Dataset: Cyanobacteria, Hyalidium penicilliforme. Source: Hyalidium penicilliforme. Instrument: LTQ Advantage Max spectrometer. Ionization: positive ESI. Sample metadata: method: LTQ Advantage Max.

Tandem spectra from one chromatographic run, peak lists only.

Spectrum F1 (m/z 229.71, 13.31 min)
m/z:
104.97, 107.58, 108.90, 115.85, 130.08, 132.23, 133.68, 141.03, 142.42, 144.50, 145.19, 150.90, 157.89, 162.08, 168.37, 171.03, 172.08, 172.84, 174.05, 177.65, 184.19, 186.51, 187.29, 197.94, 201.07, 202.08, 211.04, 212.17, 213.05, 213.98, 217.40, 219.18, 220.23, 226.33, 227.82, 229.54
Abundance:
298, 919, 206, 258, 273, 332, 215, 208, 296, 271, 270, 1000, 204, 274, 226, 298, 282, 263, 243, 461, 455, 300, 517, 348, 505, 215, 777, 240, 214, 258, 329, 421, 474, 281, 210, 411

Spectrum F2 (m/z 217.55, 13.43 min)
m/z:
82.92, 85.71, 94.93, 104.82, 106.64, 108.75, 111.50, 116.90, 121.95, 129.77, 131.77, 133.02, 143.79, 144.87, 146.75, 147.95, 154.87, 156.20, 157.06, 158.05, 160.06, 161.05, 162.01, 171.04, 171.85, 172.91, 173.89, 175.04, 176.04, 180.13, 188.97, 189.98, 199.08, 200.28, 201.04, 217.17
Abundance:
63, 69, 120, 161, 84, 63, 161, 372, 128, 347, 206, 198, 72, 97, 433, 65, 206, 105, 174, 110, 81, 285, 321, 467, 238, 1000, 73, 65, 70, 72, 669, 315, 496, 246, 120, 62

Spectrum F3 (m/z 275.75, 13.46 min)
m/z:
106.11, 107.17, 131.02, 133.05, 157.11, 159.15, 160.24, 161.07, 164.03, 172.76, 173.40, 183.53, 187.00, 189.44, 191.22, 194.39, 201.38, 202.10, 203.14, 205.60, 213.02, 216.15, 220.13, 229.12, 230.15, 231.07, 237.99, 239.99, 244.22, 247.25, 252.64, 257.05, 258.09, 259.73, 262.03, 267.12
Abundance:
58, 62, 66, 170, 165, 181, 51, 47, 59, 91, 53, 86, 254, 87, 64, 59, 72, 50, 189, 96, 138, 159, 79, 224, 117, 80, 122, 1000, 89, 67, 50, 379, 292, 61, 61, 126

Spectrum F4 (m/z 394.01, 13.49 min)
m/z:
138.00, 170.05, 171.15, 173.03, 186.05, 187.97, 189.03, 190.00, 198.96, 204.89, 205.95, 206.81, 226.90, 227.98, 230.82, 276.29, 280.24, 291.31, 294.18, 349.32, 354.09, 356.19, 357.11, 358.18, 361.33, 362.29, 368.23, 372.14, 373.37, 374.08, 375.10, 376.10, 377.34, 378.25, 384.13, 384.83
Abundance:
85, 471, 38, 16, 35, 578, 96, 36, 42, 413, 47, 28, 185, 29, 21, 13, 43, 47, 38, 12, 15, 18, 21, 12, 569, 78, 73, 29, 14, 26, 30, 56, 1000, 104, 139, 81

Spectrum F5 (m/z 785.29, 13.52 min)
m/z:
356.08, 373.99, 496.25, 545.18, 559.14, 658.20, 753.31, 767.24
Abundance:
15, 137, 15, 11, 921, 21, 1000, 18

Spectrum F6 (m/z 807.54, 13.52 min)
m/z:
417.47, 480.15, 489.31, 520.37, 533.28, 545.49, 547.32, 548.61, 549.35, 550.25, 581.25, 582.32, 658.32, 685.43, 686.44, 690.35, 691.37, 701.34, 702.42, 706.29, 707.33, 708.35, 709.49, 722.45, 723.39, 734.47, 735.61, 748.70, 749.39, 750.37, 762.22, 763.36, 764.22, 774.44, 775.38, 776.40
Abundance:
16, 32, 41, 15, 16, 31, 171, 65, 137, 69, 166, 42, 24, 88, 29, 522, 246, 114, 34, 41, 19, 82, 22, 71, 32, 33, 14, 211, 1000, 457, 30, 16, 32, 14, 156, 48

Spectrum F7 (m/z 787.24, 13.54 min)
m/z:
374.03, 375.00, 376.11, 559.12, 560.10, 561.10, 659.18, 754.27, 755.32
Abundance:
79, 73, 11, 369, 830, 107, 22, 1000, 147

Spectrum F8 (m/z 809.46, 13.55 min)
m/z:
481.18, 546.40, 547.42, 548.41, 549.52, 550.29, 551.28, 581.23, 582.26, 583.31, 594.26, 659.44, 685.73, 686.47, 687.52, 690.35, 691.32, 692.34, 693.44, 701.66, 702.46, 703.36, 707.35, 709.37, 710.45, 723.50, 734.26, 735.37, 748.74, 750.25, 751.38, 752.37, 764.55, 765.33, 776.33, 777.36
Abundance:
18, 15, 71, 109, 93, 116, 41, 31, 92, 41, 16, 19, 19, 62, 19, 86, 418, 144, 21, 25, 55, 28, 34, 65, 17, 59, 14, 26, 16, 1000, 359, 62, 16, 24, 131, 45

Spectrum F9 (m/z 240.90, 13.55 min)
m/z:
80.74, 105.02, 106.78, 108.86, 123.04, 126.95, 130.89, 143.15, 162.65, 169.15, 170.11, 171.24, 182.88, 185.00, 188.10, 195.14, 196.75, 199.05, 205.03, 213.17, 214.08, 223.00, 224.03, 226.05, 231.76, 232.49, 235.02, 235.74, 241.21
Abundance:
70, 190, 89, 158, 178, 300, 195, 85, 303, 120, 70, 157, 69, 293, 272, 353, 105, 569, 136, 423, 331, 1000, 82, 238, 75, 196, 175, 49, 53

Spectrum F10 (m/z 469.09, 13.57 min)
m/z:
160.02, 179.19, 234.94, 242.96, 248.89, 266.27, 267.12, 283.30, 305.27, 318.77, 332.88, 339.12, 341.14, 348.36, 349.14, 351.17, 355.09, 358.55, 369.04, 371.32, 379.62, 381.20, 389.09, 394.15, 396.98, 409.02, 422.87, 424.18, 431.40, 433.04, 437.20, 439.16, 445.79, 450.49, 451.22, 469.25
Abundance:
212, 167, 211, 171, 239, 216, 532, 208, 187, 167, 287, 305, 165, 483, 1000, 168, 177, 422, 217, 579, 209, 220, 178, 214, 162, 227, 470, 264, 208, 884, 430, 216, 211, 400, 981, 174

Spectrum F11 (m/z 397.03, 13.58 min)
m/z:
157.16, 178.92, 184.15, 184.95, 191.07, 192.91, 207.08, 212.77, 244.93, 252.91, 259.17, 279.05, 282.25, 289.13, 297.15, 300.43, 311.19, 316.83, 318.13, 318.91, 320.13, 322.56, 328.92, 340.88, 343.09, 351.15, 361.09, 363.80, 365.06, 378.34, 379.08, 380.17, 381.36, 382.59, 387.58, 396.91
Abundance:
11, 50, 11, 11, 17, 15, 13, 21, 11, 14, 16, 30, 18, 12, 19, 156, 11, 11, 29, 15, 18, 14, 63, 13, 10, 16, 1000, 32, 226, 43, 122, 18, 57, 34, 33, 16

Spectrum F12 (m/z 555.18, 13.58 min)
m/z:
202.88, 212.12, 215.11, 266.12, 289.01, 297.04, 311.07, 320.18, 324.24, 343.34, 352.25, 357.16, 384.91, 390.29, 408.15, 418.90, 438.96, 441.24, 442.23, 454.29, 470.41, 475.07, 484.41, 495.17, 505.15, 516.85, 518.23, 519.16, 522.00, 523.27, 524.39, 526.50, 528.15, 536.23, 537.16, 546.41
Abundance:
88, 57, 91, 79, 99, 90, 68, 83, 85, 62, 84, 136, 70, 60, 156, 1000, 92, 61, 217, 151, 72, 77, 66, 71, 203, 142, 66, 180, 152, 146, 144, 228, 175, 81, 351, 78

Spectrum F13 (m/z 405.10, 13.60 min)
m/z:
129.02, 188.27, 198.86, 202.65, 207.32, 221.91, 226.94, 240.93, 244.08, 249.03, 251.34, 260.91, 264.70, 266.69, 268.71, 272.17, 282.85, 288.96, 304.31, 305.05, 322.70, 335.30, 347.45, 348.91, 353.88, 354.81, 362.92, 368.87, 373.25, 377.28, 385.08, 387.11, 388.48, 392.68, 396.46, 405.01
Abundance:
78, 57, 145, 97, 64, 48, 74, 112, 45, 149, 60, 43, 123, 39, 45, 178, 66, 84, 57, 130, 67, 49, 63, 522, 395, 143, 132, 250, 70, 90, 58, 1000, 89, 142, 63, 380

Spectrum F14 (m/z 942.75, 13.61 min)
m/z:
434.37, 472.11, 507.99, 539.97, 600.72, 638.62, 647.03, 654.37, 672.16, 675.45, 697.75, 728.60, 763.35, 772.04, 828.47, 829.68, 843.93, 874.84, 878.07, 881.98, 894.23, 898.05, 906.21, 907.14, 910.16, 912.43, 924.06, 924.71, 925.35
Abundance:
15, 16, 57, 14, 89, 65, 23, 88, 37, 84, 15, 51, 46, 40, 1000, 67, 26, 103, 177, 44, 61, 93, 50, 164, 30, 12, 123, 42, 40

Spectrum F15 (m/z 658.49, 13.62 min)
m/z:
304.96, 345.15, 370.53, 377.15, 399.01, 414.08, 420.22, 429.24, 457.95, 459.32, 460.26, 483.67, 492.44, 522.54, 538.66, 550.25, 555.28, 556.49, 558.24, 559.02, 573.52, 574.44, 585.48, 597.34, 598.99, 600.24, 603.92, 614.54, 615.25, 616.06, 622.80, 626.16, 627.34, 640.08, 641.37, 649.01
Abundance:
84, 38, 35, 91, 55, 52, 41, 111, 50, 149, 110, 52, 33, 46, 33, 42, 333, 96, 1000, 41, 65, 39, 70, 380, 95, 54, 83, 153, 280, 33, 85, 532, 86, 290, 457, 42

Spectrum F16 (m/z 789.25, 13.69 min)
m/z:
373.96, 375.05, 376.03, 377.03, 559.19, 560.16, 561.13, 562.07, 563.18, 661.25, 754.41, 756.25, 757.45
Abundance:
15, 27, 63, 45, 30, 132, 424, 646, 37, 20, 25, 1000, 98

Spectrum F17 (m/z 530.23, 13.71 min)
m/z:
168.68, 192.45, 236.34, 271.17, 357.24, 394.30, 395.37, 399.36, 402.30, 404.19, 409.49, 411.27, 412.35, 415.52, 418.72, 427.97, 429.31, 443.85, 446.18, 452.30, 456.02, 468.38, 471.32, 478.53, 480.31, 484.27, 485.95, 486.80, 492.29, 498.16, 499.41, 500.20, 512.08, 513.19, 516.34, 530.35
Abundance:
31, 34, 25, 65, 31, 23, 27, 25, 82, 1000, 104, 30, 43, 55, 37, 26, 74, 28, 31, 26, 39, 45, 55, 26, 94, 57, 50, 38, 33, 138, 24, 62, 166, 72, 64, 37

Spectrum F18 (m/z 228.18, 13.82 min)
m/z:
74.09, 87.85, 101.98, 104.84, 113.86, 114.75, 115.89, 120.87, 121.92, 129.95, 134.79, 137.83, 141.20, 147.06, 147.83, 150.92, 152.78, 153.46, 158.86, 168.12, 168.94, 169.59, 172.12, 179.00, 181.85, 182.71, 186.15, 187.15, 191.92, 193.21, 196.00, 210.04, 210.82, 212.41, 213.29, 219.02
Abundance:
11, 63, 17, 21, 51, 13, 25, 12, 12, 47, 28, 17, 12, 20, 20, 40, 25, 46, 17, 16, 12, 18, 37, 84, 13, 29, 17, 17, 19, 92, 1000, 100, 130, 14, 19, 20

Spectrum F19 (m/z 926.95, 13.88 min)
m/z:
341.32, 380.15, 492.17, 499.33, 510.25, 517.19, 545.29, 553.18, 571.17, 581.00, 589.22, 599.02, 616.50, 617.11, 628.50, 630.22, 673.15, 681.22, 687.29, 726.14, 728.77, 744.07, 761.89, 771.89, 772.83, 780.01, 789.66, 791.16, 802.64, 811.49, 865.13, 872.88, 889.89, 891.10, 894.34, 909.07
Abundance:
16, 17, 16, 18, 19, 46, 22, 18, 20, 36, 93, 129, 63, 359, 14, 15, 19, 12, 25, 20, 12, 103, 1000, 16, 29, 59, 37, 40, 18, 15, 176, 103, 18, 39, 44, 551

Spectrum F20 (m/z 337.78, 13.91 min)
m/z:
134.10, 152.92, 190.88, 192.16, 194.89, 206.25, 209.22, 221.05, 225.83, 235.01, 246.51, 252.31, 255.15, 256.35, 257.10, 273.90, 277.49, 284.18, 287.01, 287.98, 297.17, 301.22, 305.16, 306.41, 307.19, 307.87, 312.12, 315.25, 319.13, 320.17, 321.07, 325.60, 328.08, 328.79, 336.20, 337.54
Abundance:
97, 217, 119, 146, 186, 261, 122, 769, 235, 149, 103, 123, 175, 705, 116, 190, 120, 98, 335, 165, 184, 233, 625, 327, 391, 207, 538, 855, 601, 538, 237, 400, 1000, 123, 172, 238

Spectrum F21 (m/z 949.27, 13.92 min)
m/z:
397.31, 427.24, 427.97, 446.02, 531.19, 545.14, 555.58, 556.51, 557.21, 567.15, 575.13, 576.21, 595.28, 611.28, 621.17, 639.21, 657.34, 730.36, 758.13, 759.07, 774.20, 775.06, 776.16, 784.25, 802.16, 802.89, 820.20, 821.26, 887.14, 888.20, 903.17, 905.26, 906.29, 913.23, 931.23, 932.30
Abundance:
35, 17, 46, 82, 52, 267, 22, 21, 24, 16, 601, 34, 78, 237, 18, 333, 22, 41, 240, 14, 555, 15, 29, 25, 576, 15, 1000, 22, 116, 14, 50, 506, 19, 61, 779, 34

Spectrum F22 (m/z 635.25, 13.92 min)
m/z:
195.05, 240.79, 255.24, 258.93, 273.00, 319.10, 323.18, 349.03, 361.28, 381.15, 382.17, 383.23, 499.22, 517.14, 527.18, 534.15, 535.17, 544.64, 545.24, 553.06, 562.56, 563.22, 571.20, 581.19, 589.11, 599.20, 617.09
Abundance:
11, 11, 10, 49, 45, 16, 22, 30, 18, 13, 14, 21, 14, 131, 42, 26, 17, 28, 302, 27, 34, 469, 12, 209, 34, 344, 1000

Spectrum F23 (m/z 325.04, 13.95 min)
m/z:
120.84, 154.94, 159.11, 188.87, 191.01, 195.08, 203.22, 208.99, 211.05, 213.34, 227.18, 235.33, 250.90, 251.67, 255.30, 264.88, 271.03, 273.23, 274.20, 274.93, 281.03, 287.29, 289.03, 292.24, 292.94, 304.59, 306.81, 307.57
Abundance:
18, 14, 16, 11, 28, 40, 16, 30, 16, 19, 14, 16, 18, 12, 17, 15, 24, 31, 87, 159, 19, 14, 71, 81, 180, 11, 1000, 12

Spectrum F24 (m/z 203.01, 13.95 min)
m/z:
77.01, 80.99, 82.94, 84.83, 85.89, 90.81, 106.95, 108.77, 119.11, 120.96, 126.05, 126.75, 128.99, 131.06, 133.07, 143.03, 145.25, 147.14, 148.78, 156.79, 158.07, 158.98, 161.05, 170.02, 170.63, 173.06, 175.08, 176.15, 178.88, 179.53, 184.96, 186.19, 188.12, 189.00, 189.68, 194.21
Abundance:
41, 105, 65, 147, 454, 56, 85, 192, 75, 361, 42, 125, 320, 52, 217, 409, 31, 810, 96, 509, 48, 266, 247, 221, 116, 217, 1000, 338, 130, 221, 787, 127, 218, 681, 232, 316

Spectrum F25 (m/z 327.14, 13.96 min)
m/z:
153.10, 158.97, 173.07, 186.94, 195.08, 215.24, 233.03, 237.28, 243.09, 243.96, 249.21, 250.87, 273.24, 275.21, 276.69, 281.11, 291.06, 294.28, 294.94, 298.13, 308.75, 309.61, 314.14
Abundance:
18, 11, 10, 13, 71, 15, 22, 17, 12, 10, 26, 57, 26, 16, 146, 10, 40, 23, 137, 17, 1000, 17, 15

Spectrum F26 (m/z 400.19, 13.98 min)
m/z:
137.90, 154.07, 170.02, 171.03, 172.89, 185.94, 187.98, 188.99, 204.90, 206.04, 212.87, 231.07, 240.89, 280.10, 298.39, 356.14, 364.03, 368.22, 370.57, 371.87, 374.06, 381.68, 384.26, 385.38, 391.22, 391.93
Abundance:
81, 11, 372, 19, 16, 32, 639, 23, 448, 48, 52, 13, 192, 33, 53, 30, 36, 677, 12, 23, 15, 21, 1000, 16, 89, 20

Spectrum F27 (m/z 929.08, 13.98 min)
m/z:
518.02, 571.23, 572.09, 581.74, 589.23, 590.26, 599.09, 600.03, 617.03, 618.06, 709.02, 726.87, 735.10, 744.30, 745.10, 762.14, 762.98, 763.90, 780.84, 856.00, 865.36, 866.27, 874.12, 892.07, 910.03, 911.08
Abundance:
14, 12, 20, 20, 21, 61, 69, 92, 146, 283, 16, 32, 16, 33, 92, 236, 1000, 24, 135, 10, 15, 134, 61, 63, 479, 17

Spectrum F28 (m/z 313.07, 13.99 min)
m/z:
90.86, 113.19, 148.92, 165.21, 176.73, 185.22, 187.93, 204.07, 204.68, 206.79, 213.17, 214.28, 215.41, 222.93, 228.06, 237.09, 238.36, 239.29, 240.90, 249.16, 249.78, 254.77, 255.73, 259.63, 267.30, 270.43, 276.96, 281.02, 283.27, 285.05, 285.99, 288.02, 294.92, 295.71, 299.44, 305.00
Abundance:
113, 14, 285, 27, 17, 62, 149, 25, 1000, 19, 20, 62, 19, 71, 22, 47, 130, 33, 42, 86, 33, 20, 33, 15, 27, 14, 42, 366, 54, 35, 59, 47, 437, 38, 42, 31

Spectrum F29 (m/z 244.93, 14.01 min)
m/z:
90.94, 96.98, 113.64, 116.88, 124.13, 130.81, 133.05, 144.23, 146.92, 150.94, 157.91, 158.83, 168.84, 170.97, 172.64, 175.29, 185.06, 188.69, 190.17, 199.19, 201.29, 203.21, 206.17, 208.93, 213.04, 215.20, 216.93, 227.04, 227.91, 230.06, 231.25, 236.03
Abundance:
159, 315, 49, 131, 166, 78, 58, 232, 793, 662, 343, 218, 465, 127, 44, 354, 121, 57, 293, 495, 191, 212, 433, 377, 195, 171, 682, 551, 113, 1000, 419, 313

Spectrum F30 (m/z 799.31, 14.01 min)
m/z:
356.22, 373.93, 524.96, 527.17, 559.04, 662.15, 672.02, 767.30, 768.08, 780.63
Abundance:
16, 109, 15, 14, 875, 17, 10, 1000, 11, 12

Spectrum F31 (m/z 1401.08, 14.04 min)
m/z:
561.41, 590.16, 655.11, 798.47, 880.58, 914.00, 933.97, 935.23, 961.22, 1003.73, 1014.94, 1035.08, 1090.25, 1128.25, 1134.34, 1148.00, 1226.56, 1261.66, 1264.70, 1269.08, 1341.27, 1342.72, 1347.21, 1364.50, 1368.43, 1381.20, 1382.05
Abundance:
198, 389, 91, 52, 280, 286, 208, 526, 178, 365, 233, 193, 334, 848, 317, 110, 352, 347, 348, 74, 316, 124, 246, 71, 583, 508, 1000

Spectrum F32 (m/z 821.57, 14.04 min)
m/z:
480.24, 492.10, 503.36, 520.30, 549.27, 550.38, 559.49, 560.44, 561.40, 562.39, 581.22, 582.33, 690.34, 691.33, 699.40, 700.50, 704.41, 705.39, 706.43, 708.36, 715.35, 716.53, 720.45, 722.37, 736.52, 737.64, 748.38, 749.36, 750.35, 762.70, 763.40, 764.41, 776.32, 778.24, 789.37, 790.40
Abundance:
41, 32, 31, 35, 284, 116, 29, 26, 225, 80, 220, 64, 277, 123, 130, 46, 643, 208, 28, 53, 118, 73, 52, 69, 86, 61, 110, 580, 184, 215, 1000, 503, 51, 41, 225, 94

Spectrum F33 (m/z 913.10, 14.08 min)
m/z:
547.16, 557.39, 565.02, 573.15, 583.46, 601.13, 618.61, 619.22, 675.40, 676.04, 708.85, 712.01, 729.95, 744.59, 748.04, 748.80, 766.07, 776.02, 776.80, 805.07, 809.28, 815.59, 818.00, 822.93, 833.26, 838.76, 840.97, 851.34, 858.70, 873.86, 876.42, 877.05, 880.14, 888.12, 894.60, 895.25
Abundance:
37, 13, 19, 28, 18, 278, 14, 328, 14, 15, 17, 22, 389, 17, 595, 14, 638, 19, 24, 14, 15, 13, 22, 41, 26, 14, 40, 186, 37, 18, 51, 229, 25, 17, 304, 1000

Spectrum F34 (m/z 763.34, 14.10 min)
m/z:
335.10, 485.15, 489.13, 492.13, 509.29, 535.31, 536.51, 549.33, 550.41, 577.06, 581.33, 582.41, 601.48, 616.08, 619.26, 633.51, 637.27, 649.25, 655.23, 673.24, 691.12, 692.12, 694.63, 695.58, 709.04, 713.42, 718.49, 720.39, 721.45, 726.66, 727.30, 730.41, 731.46, 732.52, 741.20, 745.11
Abundance:
23, 37, 64, 22, 29, 24, 24, 326, 51, 35, 418, 71, 47, 45, 62, 40, 109, 37, 379, 627, 676, 52, 50, 28, 619, 62, 53, 219, 51, 62, 842, 121, 87, 63, 27, 1000

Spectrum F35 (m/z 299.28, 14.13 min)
m/z:
129.03, 144.90, 148.95, 156.83, 171.10, 179.33, 184.95, 186.96, 196.98, 199.16, 200.92, 211.09, 212.85, 215.27, 221.22, 225.23, 226.14, 228.83, 231.03, 234.88, 237.37, 239.27, 243.53, 245.35, 253.11, 257.21, 263.12, 264.61, 267.19, 268.23, 270.14, 271.11, 281.15, 283.22, 284.32, 285.06
Abundance:
64, 206, 49, 101, 118, 75, 129, 52, 128, 158, 91, 103, 52, 53, 77, 226, 63, 76, 61, 60, 61, 155, 124, 55, 336, 118, 559, 80, 156, 51, 115, 283, 1000, 64, 90, 158

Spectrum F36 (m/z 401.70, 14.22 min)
m/z:
137.94, 143.95, 169.96, 171.01, 172.01, 184.09, 185.02, 187.92, 188.90, 189.92, 205.06, 206.13, 207.01, 212.99, 214.66, 227.53, 231.16, 240.88, 242.02, 242.84, 280.85, 298.56, 326.47, 340.63, 341.29, 355.16, 369.05, 369.70, 370.46, 374.30, 383.21, 384.22, 385.33, 386.35, 391.95, 392.61
Abundance:
72, 20, 326, 101, 31, 68, 22, 214, 163, 191, 104, 121, 91, 32, 20, 22, 26, 86, 40, 36, 41, 27, 20, 35, 22, 21, 493, 95, 23, 51, 93, 67, 1000, 44, 109, 69

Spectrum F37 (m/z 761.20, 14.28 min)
m/z:
290.95, 308.51, 315.15, 332.68, 362.96, 381.12, 487.33, 498.70, 501.40, 513.09, 517.09, 533.18, 534.07, 551.34, 563.35, 564.49, 581.11, 595.28, 599.36, 606.71, 617.24, 625.02, 627.51, 635.25, 652.63, 653.26, 671.06, 689.10, 707.12, 723.02, 725.14, 728.38, 729.37, 742.60, 743.23
Abundance:
21, 14, 11, 15, 19, 10, 11, 15, 11, 16, 31, 11, 16, 18, 18, 11, 11, 17, 49, 12, 87, 10, 15, 205, 55, 409, 652, 686, 812, 11, 1000, 43, 19, 142, 828

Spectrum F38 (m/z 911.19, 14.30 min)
m/z:
517.36, 527.23, 544.95, 553.23, 563.10, 571.40, 581.06, 589.07, 599.01, 616.58, 617.18, 674.07, 692.14, 709.96, 718.09, 728.19, 746.01, 763.45, 764.09, 813.09, 839.14, 849.29, 857.17, 874.37, 875.10, 892.35, 893.19
Abundance:
39, 11, 15, 15, 16, 19, 33, 113, 153, 68, 422, 14, 14, 34, 25, 140, 1000, 15, 85, 21, 20, 143, 85, 10, 68, 77, 484

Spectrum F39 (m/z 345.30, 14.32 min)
m/z:
204.90, 213.06, 219.04, 240.13, 241.16, 242.18, 267.27, 273.82, 285.07, 289.04, 295.09, 296.58, 305.04, 307.10, 309.17, 313.08, 316.16, 327.12, 328.78, 331.10, 335.97
Abundance:
40, 23, 19, 275, 518, 1000, 11, 22, 20, 21, 17, 11, 50, 47, 26, 390, 11, 349, 55, 13, 10

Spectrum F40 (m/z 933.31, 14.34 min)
m/z:
400.19, 412.03, 430.11, 515.28, 529.16, 530.27, 541.15, 559.12, 560.14, 595.26, 611.24, 612.33, 621.20, 638.49, 639.24, 640.28, 657.18, 714.27, 742.19, 743.24, 758.25, 759.29, 760.32, 786.13, 787.27, 804.26, 805.38, 871.22, 872.42, 887.30, 888.69, 889.32, 890.29, 897.32, 915.25, 916.27
Abundance:
44, 43, 106, 34, 283, 39, 69, 665, 100, 81, 196, 54, 47, 29, 309, 84, 45, 46, 282, 80, 562, 176, 38, 541, 138, 1000, 345, 147, 57, 38, 62, 412, 172, 60, 591, 235
